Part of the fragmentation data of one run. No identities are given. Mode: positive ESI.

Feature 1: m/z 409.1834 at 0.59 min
>20%: [407.188 409.183]
<5%: [349.186]

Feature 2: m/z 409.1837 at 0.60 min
>20%: [407.189 409.183]
5-20%: [349.183]
<5%: [350.183]

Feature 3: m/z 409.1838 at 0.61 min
>20%: [407.189 409.183]
<5%: [158.113 349.183]

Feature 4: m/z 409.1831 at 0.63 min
>20%: [407.188 409.184]
<5%: [349.184]

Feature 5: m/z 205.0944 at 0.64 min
>20%: [118.064 146.059 188.069 205.091]
5-20%: [115.054 132.077 144.078 159.089 170.064 181.039 183.080]
<5%: [117.040 119.042 121.026 126.047 131.076 132.959 139.049 143.068 144.046 145.080 147.068 158.003 159.973 163.024 167.993 175.088 189.077]

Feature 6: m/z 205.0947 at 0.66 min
>20%: [146.061 188.070 205.091]
5-20%: [117.062 118.066 132.083 144.084 161.063 181.036 189.075]
<5%: [112.091 114.066 115.053 119.004 128.046 130.063 139.021 143.071 148.064 157.988 160.056 162.999 163.028 164.026 165.106 178.049 183.078 187.045]

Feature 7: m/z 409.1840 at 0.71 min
>20%: [407.189 409.184]
5-20%: [349.184]

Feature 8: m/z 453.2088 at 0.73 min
>20%: [451.213 453.209]
<5%: [86.099 159.054 174.095 195.099 209.046 214.080 225.074 267.084 277.097 336.043 357.232 363.161 387.016 393.205 409.183]

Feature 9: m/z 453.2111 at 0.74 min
>20%: [451.214 453.210]
5-20%: [393.207]
<5%: [135.068 144.083 147.058 201.997 222.042 251.080 328.798 341.078 372.784 392.097 393.154 395.211 407.199 408.898 435.245]

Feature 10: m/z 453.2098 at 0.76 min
>20%: [451.213 453.209]
<5%: [393.209 394.216 435.216]

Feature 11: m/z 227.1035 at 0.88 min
>20%: [227.105]
5-20%: [135.945 145.017 146.959 148.068 154.062 161.062 181.037 181.946 199.086 204.970 205.089]
<5%: [100.992 117.976 124.043 124.992 148.963 155.060 159.964 163.971 164.075 177.049 181.071 183.072 184.972 186.951 186.991 207.047]

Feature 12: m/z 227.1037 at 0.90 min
>20%: [227.104]
5-20%: [117.951 152.056 154.065 155.068 157.976 181.077 181.951 199.088 207.057 225.065]
<5%: [143.004 145.066 145.927 146.965 153.055 153.949 161.955 163.024 163.944 175.032 183.081 184.967 185.023 186.929 191.070 204.971 217.043]

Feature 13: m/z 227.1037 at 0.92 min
>20%: [181.036 199.086 207.053 227.104]
5-20%: [83.089 98.975 125.029 131.003 131.059 131.982 135.947 135.992 139.048 144.865 148.055 154.072 157.984 159.967 161.064 163.028 174.988 181.080 186.956 189.040 195.088 200.093 204.964 205.092]

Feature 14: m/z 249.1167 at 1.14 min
>20%: [249.117]
5-20%: [100.993 123.043 126.041 131.976 134.059 155.968 163.022 174.070 190.047 192.916 195.023 199.061 205.042 213.154 221.072 227.115 227.998 237.108]
<5%: [82.036 144.954 144.988 190.932 195.134 207.048 219.974 219.998 227.185]

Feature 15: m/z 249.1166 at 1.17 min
>20%: [249.116]
5-20%: [128.949 137.957 163.025 189.047 218.096]
<5%: [85.068 107.086 111.038 187.029 207.053 241.051 242.923 245.110]

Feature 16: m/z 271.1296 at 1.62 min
>20%: [207.051 271.132]
5-20%: [88.076 145.016 163.033 171.059 179.012 205.089 207.154 220.027 222.905 223.020 225.064 229.009 234.088 265.013]

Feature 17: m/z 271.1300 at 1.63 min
>20%: [163.029 271.130]
5-20%: [91.054 152.056 153.011 153.090 160.088 165.086 183.079 188.923 189.040 196.102 207.053 231.053 244.032 249.111 251.080 252.975]

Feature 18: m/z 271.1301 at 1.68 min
>20%: [271.128]
5-20%: [84.960 86.060 122.082 125.084 145.001 155.019 163.026 167.068 169.117 171.980 181.034 181.938 196.085 207.049 210.054 225.063 228.057 242.253 247.111 251.081 252.086 252.121 261.103]

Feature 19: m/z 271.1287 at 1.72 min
>20%: [163.024 181.037 271.128]
5-20%: [93.071 123.020 159.967 187.072 189.041 207.057 225.061 226.064 249.115 251.079 251.162 253.190 264.906]
<5%: [211.961 266.218]

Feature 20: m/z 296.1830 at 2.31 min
>20%: [89.060 102.068 133.085]
5-20%: [80.055 124.079 177.111 283.175]
<5%: [85.086 87.045 90.064 117.092 120.078 134.088 135.098 142.088 143.037 144.981 146.095 163.121]

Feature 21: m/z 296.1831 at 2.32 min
>20%: [80.055 89.060 102.067 133.086 177.113]
5-20%: [90.062 124.080 155.098 186.113]
<5%: [117.089 130.084 134.089 135.089 142.057 143.088 147.116 160.077 164.105 179.080 188.935 188.977 221.077 229.096 233.997 236.050 277.123 283.178 294.128]

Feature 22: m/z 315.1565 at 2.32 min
>20%: [207.054 315.157]
5-20%: [144.078 161.065 163.030 181.037 189.046 233.068 251.079 277.094]
<5%: [89.059 110.923 126.046 126.096 133.083 145.017 168.058 183.050 183.082 196.080 205.091 221.142 225.063 227.107 249.068 252.087 271.136 293.139]

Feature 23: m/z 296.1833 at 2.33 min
>20%: [80.054 89.060 102.067 133.086 177.111]
5-20%: [90.063 111.072 120.084 124.079 146.095 163.018 175.096 205.018 221.146 223.085 226.104 237.106 280.153 283.174]
<5%: [100.993 101.059 111.054 117.087 123.080 125.084 165.093 278.065 284.177]

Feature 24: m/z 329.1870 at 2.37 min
>20%: [89.060 133.086 177.110]
5-20%: [124.080 144.078 166.089 188.101 221.133 283.175]
<5%: [91.059 107.068 122.064 129.071 134.089 137.075 137.088 153.076 163.145 173.076 178.118 185.024 193.063 218.919 229.099 249.106 261.126 283.706 314.189]

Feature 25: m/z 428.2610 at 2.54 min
>20%: [89.059 133.085 177.110]
5-20%: [80.055 87.043 102.066 107.068 124.081 146.095 155.099 221.137]
<5%: [103.039 111.069 117.089 134.090 144.077 153.081 164.101 166.085 168.106 175.094 178.114 188.104 207.052 283.179 287.135 426.182 426.234]

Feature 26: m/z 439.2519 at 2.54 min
>20%: [89.060 133.085 144.076 166.091 177.111]
5-20%: [87.043 90.062 155.099 188.100 210.119 221.138 265.168 283.175 437.238]
<5%: [80.054 102.067 107.072 109.058 111.072 113.060 146.092 175.075 175.094 222.147 239.152 349.855 436.222 436.738]

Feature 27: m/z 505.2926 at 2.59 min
>20%: [89.060 133.086 144.077 166.090 177.112]
5-20%: [80.054 87.046 102.067 103.074 111.073 124.082 155.098 175.096 188.102 199.124 210.116 221.139 283.176 502.261]
<5%: [90.063 103.037 107.068 131.069 168.104 173.108 232.129 502.760 503.253]

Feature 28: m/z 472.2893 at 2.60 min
>20%: [80.053 87.042 89.059 102.068 124.078 133.085 155.099 177.112]
5-20%: [88.047 131.068 134.090 142.092 144.079 146.098 162.042 164.105 166.088 178.114 198.130 201.110 205.068 259.161 265.174 283.177 348.127 454.211 463.250 470.247]

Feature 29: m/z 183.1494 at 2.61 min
>20%: [85.064 131.973 136.076 156.140 164.070 177.978 183.151]
5-20%: [95.084 97.973 105.938 113.965 115.074 115.974 119.084 141.956 155.962 159.969 160.097 161.088 165.073]

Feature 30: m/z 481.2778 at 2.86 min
>20%: [89.058 93.072 105.070 107.083 117.089 125.095 126.021 133.085 145.099 159.121 171.116 185.131 193.090 197.114 203.110 215.127 221.134 229.139 339.269 380.335 398.341 400.347 463.271 464.281 478.283 479.256 479.298 481.273]

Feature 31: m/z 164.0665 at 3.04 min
>20%: [164.067]
5-20%: [79.054 84.090 111.117 120.061 121.011 122.050 135.116 136.085 137.072 138.130 141.072 145.066]

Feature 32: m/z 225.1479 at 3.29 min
>20%: [207.138 225.151]
5-20%: [79.054 81.071 93.070 97.065 113.963 137.986 139.112 157.977 160.967 165.052 171.141 210.114]

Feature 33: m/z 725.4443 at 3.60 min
>20%: [411.250 412.253 413.266]
5-20%: [414.271]
<5%: [89.058 133.088 225.163 227.205 269.211 285.185 325.257 355.268 371.261 391.276 429.267 723.318 723.445]

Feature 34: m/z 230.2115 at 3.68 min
>20%: [202.214 212.196 230.209]
5-20%: [91.904 110.098 165.129 169.165 184.209]

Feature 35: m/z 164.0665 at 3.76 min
>20%: [164.068]
5-20%: [116.061 116.541 118.051 130.559 136.556 137.567 154.545]
<5%: [122.548]

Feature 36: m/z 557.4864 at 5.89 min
>20%: [557.486]
5-20%: [311.361 319.204 499.467]
<5%: [87.065 89.079 91.074 95.106 107.107 109.126 115.135 117.116 121.126 133.114 133.131 135.145 175.170 255.283 261.191 275.168 283.327 285.333 312.369 315.361 316.382 500.478 513.446 555.495]

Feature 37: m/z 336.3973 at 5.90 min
>20%: [224.224 336.397]
5-20%: [150.155 152.172 194.166 195.174 225.229]

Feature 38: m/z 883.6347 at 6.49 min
>20%: [199.169 227.200]
5-20%: [200.172 228.204]
<5%: [171.139 243.195 255.232 359.278]

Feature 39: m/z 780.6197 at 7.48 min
>20%: [227.199 780.620]
5-20%: [143.105 199.170 228.205 255.230 311.296 367.357]
<5%: [84.046 93.071 95.084 117.091 119.084 141.115 144.109 165.165 171.141 177.121 182.113 200.173 214.144 283.269 312.295 368.358 425.407 482.481 483.456 776.517]

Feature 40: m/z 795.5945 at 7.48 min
>20%: [227.200]
5-20%: [171.138 197.117 199.168 228.204 255.231 283.262]
<5%: [199.131 284.270]

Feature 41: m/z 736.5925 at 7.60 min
>20%: [227.200 736.592]
5-20%: [143.106 228.206 311.296 367.355]
<5%: [81.940 89.059 119.087 133.085 171.136 172.145 184.073 199.169 221.141 227.160 229.201 239.080 255.229 271.226 283.259 312.300 316.248 357.286 359.279 368.360 693.553 734.574]

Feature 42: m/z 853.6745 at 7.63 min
>20%: [227.200 255.233 853.676]
5-20%: [228.204 256.235 283.262 311.296]
<5%: [229.207 257.240 284.267 299.254 312.297 313.304 849.734 850.735]

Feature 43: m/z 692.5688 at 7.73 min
>20%: [227.200 692.568]
5-20%: [143.105 228.207 311.294 414.302 552.533]
<5%: [81.072 108.081 117.088 147.118 155.010 156.100 157.103 159.118 171.137 255.232 283.263 299.260 312.303 321.243 326.306 330.239 339.269 367.358 415.304 553.536 647.520]

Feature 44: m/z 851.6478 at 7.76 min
>20%: [171.138 199.169 227.200 255.232 283.263 311.294 848.720]
5-20%: [200.173 228.203 256.235 284.266 312.297 849.723]
<5%: [117.091 172.140 243.194 303.218 313.300 327.294 808.001]

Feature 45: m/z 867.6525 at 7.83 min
>20%: [98.984 227.200 255.231]
5-20%: [199.168 228.204 256.234 283.262 435.358 593.278]
<5%: [267.170 284.265 311.293 359.275 533.252]

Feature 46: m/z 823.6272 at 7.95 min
>20%: [227.200 255.231]
5-20%: [199.169 228.203 256.235 283.263]

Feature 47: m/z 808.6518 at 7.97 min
>20%: [808.650]
5-20%: [199.170 227.199 255.231 256.234 283.263]
<5%: [99.115 146.112 171.137 200.152 200.177 228.202 229.144 255.017 271.219 284.268 309.277 310.281 311.294 312.305 334.165 335.181 352.171 359.271 509.499 538.381 805.571 806.641]

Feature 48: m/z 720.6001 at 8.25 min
>20%: [227.199 720.599]
5-20%: [255.231]
<5%: [96.082 171.134 181.107 187.116 199.136 199.171 228.204 229.209 233.182 256.232 271.217 279.227 282.273 283.263 309.277 311.297 327.080 345.148 395.389 396.395 663.461 675.553 717.489 718.488 718.545]

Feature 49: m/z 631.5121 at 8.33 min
>20%: [227.199 255.231]
5-20%: [228.203 256.234]
<5%: [199.166]

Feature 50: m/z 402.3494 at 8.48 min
>20%: [137.059 177.090 402.348]
5-20%: [121.064 136.051 138.067 149.095]
<5%: [79.054 81.023 81.070 97.100 107.049 108.022 108.057 109.063 111.121 122.072 123.043 147.045 149.060 150.070 159.080 162.062 163.075 178.096 191.108 400.371 400.397]

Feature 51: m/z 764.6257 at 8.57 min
>20%: [227.200 255.231 283.263 764.623]
5-20%: [228.203 256.235 284.266]
<5%: [199.168 311.294]

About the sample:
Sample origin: Homo sapiens
Instrument: maXis
Extract: 90% ethanol
Material: feces (swab extract)
Study: AMG 500 09202016
